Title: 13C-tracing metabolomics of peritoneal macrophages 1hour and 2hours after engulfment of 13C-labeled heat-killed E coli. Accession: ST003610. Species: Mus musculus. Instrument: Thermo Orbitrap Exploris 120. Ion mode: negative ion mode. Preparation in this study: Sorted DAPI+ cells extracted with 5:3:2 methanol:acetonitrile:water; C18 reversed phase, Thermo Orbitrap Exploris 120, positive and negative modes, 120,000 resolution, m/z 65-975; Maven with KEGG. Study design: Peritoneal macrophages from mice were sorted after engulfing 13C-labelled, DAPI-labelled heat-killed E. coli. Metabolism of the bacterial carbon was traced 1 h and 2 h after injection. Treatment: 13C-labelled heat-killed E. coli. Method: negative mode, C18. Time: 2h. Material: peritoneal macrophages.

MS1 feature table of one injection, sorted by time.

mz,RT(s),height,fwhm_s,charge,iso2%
280.785,226,2.5e5,3,-,-
575.104,226,2.1e5,3,-,-
522.238,226,1.5e5,6,2,-
573.103,226,1.5e5,4,-,-
481.247,226,1.5e5,4,2,-
278.784,226,1.4e5,3,-,-
569.105,226,1.3e5,3,1,-
534.760,226,1.0e5,4,-,-
163.890,226,7.2e4,2,-,-
143.108,226,7.0e4,8,-,-
498.783,226,5.9e4,2,-,-
594.727,226,5.3e4,1,-,-
318.885,227,5.3e5,4,1,104
180.860,227,3.4e5,4,-,-
157.123,227,3.1e5,2,-,-
65.015,227,2.9e5,19,-,-
416.814,227,2.4e5,2,1,-
277.785,227,1.8e5,2,-,-
274.786,227,1.6e5,3,-,-
158.993,227,1.5e5,4,-,-
179.860,227,1.3e5,3,-,-
199.897,227,1.1e5,4,-,-
144.977,227,9.0e4,4,-,-
100.969,227,6.1e4,3,-,-
258.918,227,4.3e5,3,-,-
392.824,227,3.7e5,4,1,56
315.254,227,3.6e5,1,-,-
292.900,227,3.5e5,4,-,-
436.821,227,3.2e5,3,1,-
96.976,227,2.7e5,5,-,-
356.848,227,2.6e5,4,1,71
177.860,227,2.3e5,4,-,-
174.861,227,2.0e5,3,-,-
390.829,227,2.0e5,3,1,-
298.878,227,1.6e5,3,-,-
572.104,227,1.5e5,4,-,-
182.862,227,1.4e5,4,-,-
550.775,227,1.3e5,2,-,-
574.104,227,1.2e5,3,-,-
260.914,227,1.1e5,4,-,-
294.896,227,1.1e5,3,-,-
161.890,227,9.9e4,3,-,-
518.791,227,9.5e4,2,-,-
282.787,227,9.5e4,3,-,-
282.782,227,9.3e4,2,-,-
532.764,227,9.1e4,4,-,-
166.891,227,8.8e4,2,-,-
158.891,227,8.6e4,3,-,-
520.787,227,8.4e4,4,-,-
274.888,227,8.3e4,2,-,-
171.911,227,7.7e4,5,-,-
516.795,227,7.5e4,2,-,-
179.857,227,7.5e4,3,-,-
259.917,227,7.1e4,2,-,-
318.858,227,6.7e4,2,-,-
496.788,227,6.2e4,2,-,-
130.931,227,6.0e4,4,-,-
432.839,227,5.2e4,1,-,-
470.802,227,5.0e4,5,-,-
290.903,227,5.3e5,4,-,-
176.949,227,5.2e5,7,-,-
159.894,227,4.7e5,14,-,-
378.852,227,3.6e5,2,1,65
240.908,227,2.9e5,4,-,-
256.922,227,2.3e5,3,-,-
376.856,227,2.2e5,2,1,-
171.139,227,1.9e5,2,-,-
316.890,227,1.9e5,5,1,-
179.944,227,1.9e5,5,-,-
552.771,227,1.6e5,3,1,63
164.889,227,1.5e5,3,-,-
237.916,227,1.4e5,4,-,-
239.911,227,1.3e5,2,-,-
306.857,227,1.2e5,5,-,-
182.857,227,1.1e5,3,-,-
472.798,227,1.0e5,4,1,-
314.858,227,1.0e5,3,-,-
176.859,227,1.0e5,3,-,-
204.904,227,9.7e4,2,-,-
279.786,227,8.9e4,2,-,-
458.825,227,7.7e4,3,-,-
576.106,227,7.5e4,3,-,-
571.103,227,7.3e4,3,-,-
258.837,227,6.4e4,2,-,-
272.893,227,5.9e4,3,-,-
374.860,227,5.7e4,2,-,-
293.899,227,5.1e4,4,-,-
521.230,227,5.0e4,7,-,-
161.894,228,2.9e5,13,-,-
312.856,228,2.1e5,4,-,-
88.988,228,1.9e5,5,-,-
254.927,228,1.6e5,3,-,-
355.852,228,1.1e5,6,-,-
308.855,228,9.5e4,4,-,-
167.837,228,8.1e4,7,-,-
147.019,228,7.8e4,38,-,-
311.856,228,7.6e4,4,-,-
352.866,228,7.5e4,2,-,-
177.949,228,6.0e4,6,-,-
396.817,228,5.9e4,3,-,-
154.869,228,5.3e4,2,-,-
271.228,228,5.3e4,3,-,-
514.798,228,5.3e4,2,-,-
160.893,228,5.3e5,17,-,-
199.805,228,5.1e5,3,-,-
309.856,228,1.5e5,3,-,-
201.802,228,1.4e5,3,-,-
212.926,228,1.0e5,4,-,-
259.816,228,7.2e4,4,-,-
262.819,228,6.6e4,7,-,-
193.816,228,5.8e4,4,-,-
208.984,228,5.7e4,15,-,-
215.877,228,5.5e4,4,-,-
310.855,228,1.5e5,4,-,-
191.020,228,1.2e5,8,-,-
464.882,228,8.9e4,8,-,-
269.212,228,8.8e4,4,-,-
185.155,228,7.5e4,2,-,-
169.834,228,6.8e4,7,-,-
241.870,228,5.7e4,9,-,-
234.872,228,4.8e5,42,-,-
257.819,228,2.1e5,4,-,-
255.822,228,1.8e5,4,-,-
213.880,228,1.1e5,5,-,-
460.884,228,7.2e4,8,-,-
184.986,228,6.6e4,5,-,-
426.022,228,5.9e4,7,-,-
329.288,228,4.8e4,5,-,-
398.762,229,5.6e4,5,-,-
129.092,229,5.1e4,14,-,-
98.967,229,1.3e5,9,-,-
78.959,229,1.2e5,10,-,-
177.903,229,1.2e5,5,-,-
218.852,229,7.8e4,5,-,-
213.186,229,6.5e4,9,-,-
143.916,229,2.1e5,5,-,-
296.829,229,7.1e4,7,-,-
274.353,229,6.7e4,7,2,-
400.763,229,6.4e4,7,-,-
154.928,229,4.9e4,7,-,-
94.981,229,4.2e5,12,-,-
354.852,229,3.5e5,6,-,-
352.856,229,2.2e5,7,1,-
150.890,229,1.5e5,3,-,-
372.862,229,7.5e4,6,-,-
76.970,229,6.1e4,9,-,-
261.026,229,5.7e4,6,-,-
217.854,230,2.6e5,7,-,-
196.895,230,1.3e5,6,-,-
199.170,230,1.1e5,4,-,-
632.173,230,1.0e5,3,1,-
468.885,230,5.0e4,6,-,-
134.898,230,1.2e5,5,-,-
292.837,230,6.7e4,6,-,-
152.887,230,6.3e4,6,-,-
316.779,230,5.1e4,5,-,-
397.763,230,4.9e4,6,-,-
161.100,230,2.1e5,9,-,-
150.890,230,1.5e5,4,-,-
214.859,230,1.3e5,7,-,-
295.831,231,1.6e5,6,-,-
482.893,231,5.0e4,8,-,-
258.882,231,4.8e4,4,-,-
176.936,231,1.4e5,8,-,-
463.883,231,7.5e4,8,-,-
484.893,231,5.8e4,8,-,-
336.869,231,5.1e4,5,-,-
199.851,231,5.1e4,4,-,-
176.895,231,9.6e4,14,-,-
228.991,232,9.8e4,19,-,-
241.217,232,6.7e4,12,-,-
106.041,232,5.0e4,3,-,-
118.927,232,1.9e5,11,-,-
132.923,232,1.0e5,5,-,-
465.883,232,5.1e4,8,-,-
256.902,232,1.4e5,7,-,-
178.859,232,6.9e4,3,-,-
466.883,232,1.0e5,9,-,-
257.846,232,5.5e4,8,-,-
176.884,233,7.8e4,10,-,-
200.893,233,3.4e5,5,-,-
98.972,234,3.5e5,6,-,-
256.846,235,2.1e5,8,-,-
127.001,235,3.7e5,1,-,-
106.041,235,1.1e5,1,-,-
274.879,235,1.9e5,16,-,-
384.968,235,5.6e4,13,-,-
196.869,235,6.4e4,12,-,-
114.934,236,2.9e5,5,-,-
89.024,236,1.4e5,3,-,-
350.861,236,5.6e4,9,-,-
92.928,236,3.8e5,6,-,-
192.911,237,2.7e5,28,-,-
339.003,237,2.0e5,11,1,-
196.904,237,6.8e4,5,-,-
116.972,237,2.3e5,2,-,-
222.937,237,9.3e4,12,-,-
74.962,237,7.3e4,13,-,-
273.883,238,1.5e5,25,-,-
100.986,238,5.9e4,12,-,-
262.929,238,4.8e4,10,-,-
99.006,238,2.0e5,11,-,-
102.957,238,1.4e5,3,-,-
119.947,238,7.4e4,16,-,-
246.981,238,9.1e4,25,-,-
181.009,238,6.8e4,13,-,-
118.970,239,8.7e4,8,-,-
94.925,240,1.5e5,5,-,-
220.914,240,7.1e4,18,-,-
84.991,240,1.4e5,6,-,-
132.923,240,5.9e4,5,-,-
106.041,240,2.1e5,1,-,-
286.974,241,5.9e4,15,-,-
156.921,241,7.1e4,29,-,-
114.934,242,2.4e5,5,-,-
161.894,242,2.5e5,4,-,-
92.928,242,1.6e5,8,-,-
194.909,243,6.2e4,2,-,-
84.991,244,1.1e5,5,-,-
161.894,244,2.6e5,2,-,-
96.970,245,2.0e5,5,-,-
159.894,245,4.5e5,5,-,-
135.895,245,2.5e5,9,-,-
117.929,246,4.9e5,1,-,-
83.025,246,2.8e5,2,-,-
160.893,246,4.9e5,5,-,-
80.917,246,3.9e5,3,-,-
126.965,247,4.7e5,4,-,-
161.894,247,2.9e5,3,-,-
78.919,248,3.7e5,3,-,-
112.986,248,4.8e5,1,-,-
126.965,249,4.4e5,1,-,-
136.892,249,4.3e5,11,-,-
161.894,249,3.0e5,1,-,-
80.917,249,3.9e5,4,-,-
83.025,249,3.3e5,5,-,-
68.014,249,1.4e5,4,-,-
141.017,249,5.0e5,4,-,-
118.927,249,1.2e5,22,-,-
78.919,249,3.7e5,5,-,-
195.906,250,4.9e5,6,-,-
161.894,250,3.0e5,2,-,-
117.929,251,4.4e5,9,-,-
112.986,251,5.2e5,5,-,-
126.965,251,4.6e5,2,-,-
84.991,251,1.1e5,6,-,-
159.894,252,5.1e5,5,-,-
156.895,252,4.5e5,27,-,-
80.917,253,3.9e5,2,-,-
114.934,253,1.7e5,5,-,-
195.906,254,4.3e5,11,-,-
161.022,254,9.2e4,16,-,-
158.893,254,3.3e5,38,-,-
96.970,254,1.6e5,41,-,-
112.986,255,5.1e5,4,-,-
156.895,255,4.6e5,2,-,-
126.965,255,4.4e5,3,-,-
83.025,256,3.6e5,7,-,-
93.021,256,1.3e5,11,-,-
156.895,256,4.7e5,2,-,-
114.934,256,1.4e5,2,-,-
121.030,258,6.5e4,43,-,-
112.986,258,4.9e5,3,-,-
126.965,258,4.5e5,3,-,-
103.040,258,2.2e5,5,-,-
80.917,259,3.9e5,4,-,-
156.895,259,4.7e5,3,-,-
78.919,259,3.8e5,10,-,-
164.896,260,3.5e5,39,-,-
136.892,260,2.8e5,2,-,-
112.986,261,4.8e5,2,-,-
126.965,261,4.4e5,1,-,-
80.917,261,4.0e5,4,-,-
68.014,261,1.7e5,11,-,-
109.041,261,1.0e5,18,-,-
83.025,261,3.3e5,2,-,-
101.024,261,1.3e5,9,-,-
97.041,261,5.1e4,38,-,-
120.032,261,3.1e5,36,-,-
172.958,261,9.5e4,24,-,-
156.895,262,4.8e5,2,-,-
114.934,262,1.4e5,5,-,-
141.017,263,3.3e5,1,-,-
102.957,263,7.9e4,9,-,-
98.025,263,6.4e4,15,-,-
156.895,263,4.7e5,1,-,-
83.025,263,3.1e5,5,-,-
156.895,264,4.8e5,3,-,-
161.894,264,3.6e5,16,-,-
103.040,264,2.3e5,5,-,-
84.991,264,1.1e5,36,-,-
109.041,264,8.0e4,31,-,-
117.929,264,2.9e5,3,-,-
127.001,265,3.7e5,2,-,-
78.919,266,3.6e5,3,-,-
80.917,266,3.9e5,6,-,-
101.024,266,1.3e5,6,-,-
156.895,267,4.6e5,1,-,-
89.024,268,1.0e5,24,-,-
126.965,268,4.6e5,6,-,-
78.919,268,3.7e5,4,-,-
161.894,268,3.5e5,9,-,-
156.895,269,4.7e5,2,-,-
164.896,269,3.3e5,4,-,-
103.040,269,2.3e5,6,-,-
80.917,270,3.7e5,2,-,-
238.870,270,4.9e5,11,-,-
141.017,270,3.2e5,2,-,-
156.895,271,4.6e5,2,-,-
164.896,271,3.3e5,2,-,-
118.927,271,7.6e4,2,-,-
126.965,272,4.2e5,1,-,-
78.919,272,3.7e5,1,-,-
141.017,272,3.0e5,5,-,-
127.001,272,3.7e5,9,-,-
234.872,273,4.0e5,4,-,-
78.919,273,3.6e5,2,-,-
117.929,273,2.4e5,2,-,-
118.927,273,6.5e4,3,-,-
156.895,274,4.4e5,2,-,-
126.965,274,4.3e5,3,-,-
80.917,274,4.0e5,5,-,-
78.919,275,3.8e5,2,-,-
120.032,275,3.0e5,3,-,-
156.895,275,4.5e5,3,-,-
164.896,275,3.3e5,2,-,-
158.893,276,2.8e5,5,-,-
117.929,276,2.4e5,2,-,-
112.986,277,5.0e5,3,-,-
103.040,277,2.2e5,4,-,-
118.927,277,6.0e4,5,-,-
127.001,277,3.5e5,2,-,-
120.032,277,3.1e5,2,-,-
164.896,277,3.3e5,4,-,-
83.025,278,3.2e5,21,-,-
117.929,278,2.5e5,5,-,-
98.025,278,7.9e4,11,-,-
80.917,278,4.0e5,3,-,-
78.919,278,3.8e5,5,-,-
68.014,278,1.6e5,17,-,-
103.040,278,2.1e5,2,-,-
66.010,278,1.1e5,19,-,-
159.894,278,5.1e5,15,1,-
156.895,278,4.4e5,2,-,-
80.917,281,3.9e5,7,-,-
78.919,281,3.7e5,3,-,-
103.040,281,2.2e5,9,-,-
101.024,281,1.2e5,7,-,-
115.040,281,8.4e4,2,-,-
118.927,281,6.2e4,1,-,-
126.965,282,4.6e5,9,-,-
127.001,282,3.6e5,5,-,-
164.896,282,3.0e5,4,-,-
101.024,283,1.2e5,4,-,-
156.895,283,4.2e5,2,-,-
141.017,283,3.0e5,2,-,-
158.893,283,2.8e5,10,-,-
112.986,283,5.2e5,6,-,-
238.870,283,4.5e5,19,-,-
118.927,283,6.4e4,2,-,-
118.927,285,5.7e4,1,-,-
160.893,285,4.8e5,8,-,-
127.001,286,3.4e5,3,-,-
68.014,286,1.4e5,5,-,-
98.025,286,6.6e4,5,-,-
118.927,286,5.9e4,2,-,-
126.965,286,4.1e5,2,-,-
80.917,286,3.6e5,2,-,-
141.017,286,2.8e5,1,-,-
78.919,287,3.7e5,4,-,-
141.017,287,2.7e5,1,-,-
187.010,288,8.4e4,8,-,-
118.927,288,6.0e4,4,-,-
101.024,288,1.1e5,3,-,-
126.965,288,4.3e5,3,-,-
156.895,288,3.9e5,2,-,-
164.896,289,2.7e5,2,-,-
112.986,289,5.2e5,8,-,-
141.017,289,2.9e5,4,-,-
164.896,290,3.0e5,5,-,-
158.893,290,2.6e5,3,-,-
156.895,290,3.9e5,1,-,-
120.032,291,2.9e5,8,-,-
126.965,291,4.1e5,2,-,-
80.917,291,4.0e5,5,-,-
127.001,291,3.6e5,8,-,-
103.040,291,2.1e5,6,-,-
115.040,291,8.6e4,4,-,-
98.025,291,7.4e4,3,-,-
78.919,291,3.3e5,1,-,-
117.929,291,2.1e5,4,-,-
101.024,292,1.2e5,4,-,-
159.894,292,4.3e5,2,-,-
156.895,292,3.8e5,2,-,-
78.919,292,3.7e5,4,-,-
102.957,292,7.8e4,13,-,-
89.024,293,1.0e5,5,-,-
118.927,293,6.1e4,3,-,-
159.894,293,4.1e5,2,1,-
141.017,293,3.0e5,1,-,-
